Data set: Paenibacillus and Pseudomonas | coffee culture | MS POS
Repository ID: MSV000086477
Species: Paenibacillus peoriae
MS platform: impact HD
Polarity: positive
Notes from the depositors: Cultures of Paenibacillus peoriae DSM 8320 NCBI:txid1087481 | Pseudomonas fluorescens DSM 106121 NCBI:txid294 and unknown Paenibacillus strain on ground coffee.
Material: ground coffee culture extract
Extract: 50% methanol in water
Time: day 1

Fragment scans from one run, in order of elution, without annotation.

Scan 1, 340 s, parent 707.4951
134.962 5
163.008 4
184.043 10
195.059 22
268.981 9
365.127 5
377.257 7
704.294 5
705.490 24
707.495 100

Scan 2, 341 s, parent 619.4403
195.058 23
393.957 6
413.967 5
415.961 8
455.976 9
475.987 9
477.984 15
540.002 38
558.012 13
619.441 100

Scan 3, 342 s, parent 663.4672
148.983 5
195.059 25
228.960 6
307.091 6
309.115 8
377.256 9
520.265 4
661.364 8
661.461 4
663.470 100

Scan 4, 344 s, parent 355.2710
95.039 6
104.949 11
137.093 7
163.005 9
186.963 8
195.060 14
307.249 9
308.251 19
353.141 7
355.269 100

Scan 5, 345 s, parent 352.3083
72.028 32
81.020 13
90.044 36
95.038 20
104.947 69
109.058 16
186.964 23
307.246 100
308.249 22
352.308 35

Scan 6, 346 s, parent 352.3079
72.028 36
81.020 24
90.043 35
95.039 23
104.948 71
186.964 12
195.060 10
307.246 100
308.249 16
352.308 31

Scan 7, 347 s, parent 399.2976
104.949 5
134.007 8
134.963 7
195.055 7
307.246 13
317.186 4
399.299 100

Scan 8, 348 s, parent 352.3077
67.000 15
72.029 59
90.044 34
95.039 18
104.948 100
186.965 27
195.058 16
307.246 89
308.247 24
352.308 50

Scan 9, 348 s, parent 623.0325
195.057 17
393.959 16
413.963 13
455.980 15
475.986 15
477.983 29
540.003 85
558.015 30
620.442 11
623.032 100

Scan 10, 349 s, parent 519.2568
104.948 3
160.043 15
161.044 6
184.042 3
184.859 2
195.058 5
377.253 6
378.261 3
517.380 3
519.258 100

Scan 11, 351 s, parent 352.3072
72.028 19
90.044 25
95.037 18
104.948 100
160.988 9
186.967 21
195.061 19
307.248 59
308.248 8
352.309 27

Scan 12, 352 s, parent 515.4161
104.947 8
160.042 100
161.045 11
177.072 6
186.965 12
195.059 3
268.976 5
497.408 2
498.384 3
515.420 3

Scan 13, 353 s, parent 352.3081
72.028 10
90.043 10
95.038 17
104.948 100
186.964 30
191.004 7
195.057 9
307.246 30
308.254 15
352.309 13

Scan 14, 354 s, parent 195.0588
83.011 7
108.996 4
110.028 25
123.002 16
138.028 100
139.031 7
195.059 29

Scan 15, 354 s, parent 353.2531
72.028 16
90.044 14
95.036 7
104.948 100
163.004 6
186.967 13
195.060 22
307.245 25
308.252 7
353.250 6

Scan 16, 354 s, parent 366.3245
67.000 3
81.020 4
95.039 11
109.058 7
120.946 5
151.112 3
307.246 100
308.252 20
309.255 3
366.325 12

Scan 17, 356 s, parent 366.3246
81.020 8
93.022 3
95.038 12
98.998 3
109.056 8
147.080 3
307.246 100
308.250 29
309.252 5
366.325 15

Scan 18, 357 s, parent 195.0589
68.992 2
83.011 5
108.996 4
110.028 25
123.002 15
138.028 100
139.032 6
195.059 28

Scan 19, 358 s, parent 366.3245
81.021 7
95.039 10
109.058 7
121.061 3
135.079 3
137.093 4
195.056 5
307.246 100
308.250 20
366.322 15

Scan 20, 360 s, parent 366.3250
66.999 5
81.020 9
95.039 11
109.058 10
120.948 10
134.963 7
147.081 4
307.247 100
308.250 25
366.325 17

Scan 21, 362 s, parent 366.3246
95.039 8
97.056 4
106.032 4
120.947 11
133.063 4
134.968 6
184.859 9
307.247 100
308.248 20
366.324 19

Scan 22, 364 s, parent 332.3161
91.007 72
92.011 7
184.857 4
240.245 100
241.248 21
332.317 89

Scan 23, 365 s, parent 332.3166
91.007 75
92.009 7
184.861 2
240.245 100
241.249 16
330.170 2
332.316 73

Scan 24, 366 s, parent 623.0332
195.058 8
413.967 7
415.965 13
455.980 12
475.984 15
477.980 27
540.001 72
541.006 12
558.010 20
623.031 100

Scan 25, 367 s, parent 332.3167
91.007 97
92.010 7
93.015 3
104.946 3
184.857 3
240.201 3
240.245 100
241.249 16
242.257 2
332.315 100

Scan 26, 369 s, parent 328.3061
72.028 14
90.044 9
91.006 12
104.949 4
184.859 9
240.246 18
283.245 100
284.246 21
285.250 4
328.304 15

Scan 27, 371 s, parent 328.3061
72.029 12
90.043 10
91.006 5
104.948 3
184.858 9
240.245 8
283.244 100
284.246 18
285.253 3
328.304 11

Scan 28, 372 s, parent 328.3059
72.028 16
90.044 11
91.007 8
162.963 3
184.858 7
240.245 4
283.244 100
284.248 16
310.292 4
328.306 13

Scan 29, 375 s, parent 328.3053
72.028 18
90.044 15
91.007 7
104.947 7
162.965 5
184.858 17
240.244 4
283.244 100
284.247 17
328.303 17

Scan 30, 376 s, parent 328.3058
72.028 9
90.044 8
91.006 4
104.949 6
184.859 16
240.246 5
283.243 100
284.248 19
326.366 3
328.305 11

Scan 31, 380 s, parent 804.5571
146.946 100
195.058 13
465.233 13
599.506 25
621.484 96
622.490 34
623.491 13
745.483 65
746.487 32
804.559 93

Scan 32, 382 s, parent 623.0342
184.861 13
393.962 14
415.962 18
475.990 20
477.985 29
540.000 88
541.003 16
558.015 42
580.434 26
623.034 100

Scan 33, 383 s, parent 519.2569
104.947 6
107.922 3
120.947 3
184.859 8
195.059 11
253.123 3
479.263 4
517.322 3
517.435 4
519.258 100

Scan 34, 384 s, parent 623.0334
184.858 12
195.059 13
393.959 18
475.985 27
477.983 38
540.005 83
558.010 26
580.435 86
581.435 19
623.032 100

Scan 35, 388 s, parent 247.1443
83.011 6
104.947 8
107.018 6
124.046 100
125.048 5
148.050 16
184.858 10

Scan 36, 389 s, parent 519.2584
107.924 4
120.945 4
134.963 3
163.006 3
184.858 18
185.857 4
195.058 11
266.865 3
517.365 4
519.257 100

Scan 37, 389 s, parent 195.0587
83.011 7
108.996 4
110.028 25
123.002 13
138.028 100
139.032 6
195.059 31

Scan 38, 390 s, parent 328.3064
90.043 5
184.175 2
184.858 19
185.859 4
186.191 30
187.196 7
283.243 17
284.246 5
326.362 100
328.307 3

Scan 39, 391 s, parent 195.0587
83.011 6
108.996 4
110.028 23
123.002 14
138.028 100
139.031 6
195.059 29

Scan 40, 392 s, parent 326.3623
71.032 1
90.044 1
104.948 1
160.985 2
184.176 2
184.859 8
186.192 22
187.196 3
283.244 6
326.363 100

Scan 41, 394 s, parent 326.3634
160.987 1
184.176 2
184.858 3
186.191 22
187.195 3
283.245 2
284.250 1
326.363 100

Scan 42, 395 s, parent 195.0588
83.011 8
108.997 3
110.028 24
123.002 13
138.028 100
139.032 6
195.059 29

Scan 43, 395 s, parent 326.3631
160.982 1
182.865 1
184.174 1
184.858 2
186.192 24
187.195 2
283.243 3
326.363 100

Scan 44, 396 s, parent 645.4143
195.059 3
620.430 3
642.426 100
642.928 65
643.429 29
643.504 5
645.415 69

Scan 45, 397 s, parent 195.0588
83.011 5
108.996 4
110.028 24
123.002 14
138.029 100
139.031 6
195.059 30

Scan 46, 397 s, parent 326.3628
104.947 1
184.176 2
184.859 3
186.191 23
187.196 2
283.245 1
326.363 100

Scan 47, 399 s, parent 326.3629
184.175 3
184.859 2
186.192 22
187.195 2
283.247 1
326.363 100

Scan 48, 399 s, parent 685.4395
107.924 1
184.859 3
195.059 4
446.706 1
519.259 7
520.251 2
682.421 1
683.441 3
685.439 100

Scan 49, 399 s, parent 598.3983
145.029 5
161.005 4
195.058 7
337.087 4
497.276 5
519.257 36
520.262 4
554.367 5
595.380 3
598.398 100

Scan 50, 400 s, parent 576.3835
184.857 3
195.059 4
223.083 2
266.868 2
413.262 4
493.372 8
494.376 3
515.360 5
573.415 2
576.384 100

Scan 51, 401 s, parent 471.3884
132.042 2
160.042 100
161.046 8
162.969 3
177.069 2
184.858 11
329.222 2
361.178 3
454.361 6
469.311 10

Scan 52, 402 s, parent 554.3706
145.026 9
184.859 16
195.059 33
217.074 4
413.254 10
510.843 6
551.340 5
551.630 11
552.628 4
554.371 100

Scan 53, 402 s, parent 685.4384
184.854 3
195.060 4
519.254 6
520.255 2
607.395 1
608.399 1
682.286 1
683.434 3
685.439 100

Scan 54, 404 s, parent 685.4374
184.858 3
195.057 2
519.255 4
520.256 2
599.414 1
600.434 4
607.397 2
622.418 2
683.510 2
685.439 100

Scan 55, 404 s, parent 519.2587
176.040 6
184.858 6
185.860 4
193.068 4
195.061 4
305.117 5
361.178 13
417.249 9
473.310 5
519.257 100

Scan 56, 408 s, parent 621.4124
184.857 4
393.958 2
413.963 3
455.984 3
477.985 4
540.001 10
540.998 2
558.011 2
619.435 2
621.413 100

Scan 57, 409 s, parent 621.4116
184.860 5
393.958 6
413.972 3
455.976 3
475.993 5
477.980 6
540.002 14
558.008 6
619.412 4
621.411 100

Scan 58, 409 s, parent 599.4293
145.064 16
161.022 9
175.003 9
184.860 16
195.058 20
265.139 24
293.135 30
311.150 29
519.257 100
520.259 15

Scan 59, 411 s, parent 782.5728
146.945 76
184.042 100
521.405 18
577.519 19
599.502 38
600.508 15
723.501 42
724.502 19
780.552 18
782.574 59

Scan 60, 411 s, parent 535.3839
184.859 14
195.060 3
282.260 9
363.161 4
375.197 5
431.264 5
497.281 5
532.357 5
532.856 4
535.383 100
